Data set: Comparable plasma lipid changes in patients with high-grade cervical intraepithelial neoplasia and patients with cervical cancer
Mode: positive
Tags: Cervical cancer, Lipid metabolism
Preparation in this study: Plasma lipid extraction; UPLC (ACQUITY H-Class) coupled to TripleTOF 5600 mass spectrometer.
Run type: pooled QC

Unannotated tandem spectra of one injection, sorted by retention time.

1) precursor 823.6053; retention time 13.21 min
# m/z I(rel)
1 807.636 7
2 812.699 11
3 813.662 7
4 823.602 82
5 823.610 100

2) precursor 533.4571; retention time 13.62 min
# m/z I(rel)
1 329.212 14
2 330.220 19
3 489.982 10
4 516.390 24
5 516.403 100
6 516.412 67
7 516.419 67
8 516.435 28
9 533.452 43
10 533.459 28

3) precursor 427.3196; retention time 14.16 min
# m/z I(rel)
1 59.058 5
2 185.116 22
3 418.302 11
4 427.323 100

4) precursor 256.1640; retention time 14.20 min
# m/z I(rel)
1 84.079 5
2 133.084 10
3 196.920 15
4 239.147 100
5 239.156 40

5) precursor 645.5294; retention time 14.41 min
# m/z I(rel)
1 339.285 3
2 643.493 7
3 645.530 100

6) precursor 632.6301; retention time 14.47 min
# m/z I(rel)
1 88.114 3
2 591.404 6
3 614.621 6
4 632.622 72
5 632.629 100

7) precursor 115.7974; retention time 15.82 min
# m/z I(rel)
1 72.080 5
2 74.098 100

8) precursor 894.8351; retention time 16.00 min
# m/z I(rel)
1 894.671 20
2 894.730 20
3 894.738 20
4 894.814 61
5 894.831 77
6 894.840 100
7 894.848 67
8 894.857 78
9 894.869 49
10 894.878 62

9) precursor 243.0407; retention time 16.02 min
# m/z I(rel)
1 141.991 28
2 141.997 34
3 142.000 14
4 165.992 14
5 165.997 21
6 183.020 100
7 183.025 66
8 183.973 18
9 184.986 24
10 243.042 79

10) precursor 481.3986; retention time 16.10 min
# m/z I(rel)
1 423.214 9
2 423.238 9
3 464.407 9
4 481.400 100

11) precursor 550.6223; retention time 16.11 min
# m/z I(rel)
1 550.417 34
2 550.430 22
3 550.489 28
4 550.506 28
5 550.556 16
6 550.612 61
7 550.619 95
8 550.629 66
9 550.639 100
10 550.652 39

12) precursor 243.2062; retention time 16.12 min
# m/z I(rel)
1 141.992 22
2 141.997 22
3 165.999 26
4 183.016 57
5 183.020 100
6 183.026 83
7 183.973 17
8 184.986 17
9 184.990 26
10 243.205 22

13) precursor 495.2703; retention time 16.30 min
# m/z I(rel)
1 413.242 20
2 413.262 55
3 413.271 55
4 437.248 35
5 437.254 100
6 437.260 50
7 437.272 50
8 437.280 35
9 495.265 50

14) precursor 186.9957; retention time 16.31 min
# m/z I(rel)
1 88.024 16
2 104.992 33
3 127.955 33
4 127.962 25
5 155.105 16
6 169.966 100
7 169.969 83
8 169.973 41
9 186.998 83

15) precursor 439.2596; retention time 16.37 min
# m/z I(rel)
1 183.022 14
2 183.028 21
3 381.195 21
4 422.354 14
5 439.254 72
6 439.262 100

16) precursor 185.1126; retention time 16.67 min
# m/z I(rel)
1 84.082 16
2 124.968 10
3 141.959 10
4 142.961 10
5 166.970 16
6 167.963 10
7 185.111 42
8 185.117 100

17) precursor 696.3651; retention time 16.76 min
# m/z I(rel)
1 59.062 15
2 59.069 10
3 694.186 10
4 696.358 100
5 696.370 76

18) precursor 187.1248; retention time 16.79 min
# m/z I(rel)
1 88.022 10
2 88.031 10
3 104.990 31
4 127.954 10
5 127.958 26
6 145.100 26
7 169.966 58
8 169.969 58
9 187.124 100

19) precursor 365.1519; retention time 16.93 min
# m/z I(rel)
1 59.074 8
2 365.147 100

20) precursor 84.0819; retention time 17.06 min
# m/z I(rel)
1 84.049 10
2 84.083 100
3 84.086 45
4 84.093 15

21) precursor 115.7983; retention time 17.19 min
# m/z I(rel)
1 72.083 4
2 74.099 100

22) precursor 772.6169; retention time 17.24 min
# m/z I(rel)
1 770.227 10
2 772.605 95
3 772.617 100

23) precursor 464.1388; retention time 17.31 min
# m/z I(rel)
1 74.098 22
2 343.015 22
3 447.104 61
4 447.110 61
5 447.116 100
6 447.125 89
7 464.133 72

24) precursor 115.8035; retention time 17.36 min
# m/z I(rel)
1 72.083 5
2 74.098 100

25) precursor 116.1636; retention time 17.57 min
# m/z I(rel)
1 72.083 5
2 74.098 100

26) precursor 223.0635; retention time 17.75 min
# m/z I(rel)
1 139.970 25
2 149.021 45
3 163.965 15
4 163.969 30
5 181.970 15
6 181.976 100
7 181.982 50
8 181.987 25
9 207.031 35
10 223.061 30

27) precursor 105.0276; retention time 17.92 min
# m/z I(rel)
1 51.025 5
2 59.074 5
3 62.982 5
4 72.998 5
5 77.037 5
6 105.027 100
7 105.031 40

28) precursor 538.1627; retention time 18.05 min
# m/z I(rel)
1 283.044 8
2 417.025 8
3 505.102 13
4 521.120 8
5 521.133 21
6 538.155 50
7 538.161 71
8 538.168 100

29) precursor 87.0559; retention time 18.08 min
# m/z I(rel)
1 59.053 10
2 59.070 5
3 70.027 5
4 70.067 11
5 87.055 100
6 87.057 95

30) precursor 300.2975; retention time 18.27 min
# m/z I(rel)
1 89.059 11
2 133.083 11
3 177.110 11
4 240.179 11
5 283.170 55
6 283.174 100
7 283.182 45
8 283.232 11
9 283.272 5
10 284.026 5

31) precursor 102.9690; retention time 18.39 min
# m/z I(rel)
1 58.979 24
2 60.046 76
3 60.053 76
4 60.084 100
5 61.048 76
6 61.084 76
7 102.968 49

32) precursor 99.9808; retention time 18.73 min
# m/z I(rel)
1 55.990 29
2 58.065 43
3 59.060 29
4 82.070 29
5 83.088 29
6 85.037 29
7 99.979 100
8 99.982 71

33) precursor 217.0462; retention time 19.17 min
# m/z I(rel)
1 98.974 45
2 98.979 30
3 158.010 90
4 158.014 100
5 217.046 40

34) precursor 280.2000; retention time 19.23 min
# m/z I(rel)
1 149.022 100
2 149.027 39
3 149.032 16
4 150.027 96
5 205.079 16
6 205.087 32
7 206.082 32
8 206.088 84

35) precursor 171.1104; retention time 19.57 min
# m/z I(rel)
1 55.063 32
2 59.067 32
3 69.998 32
4 72.049 100
5 84.083 32
6 89.070 65
7 93.059 32
8 94.060 32
9 97.998 32
10 112.092 32
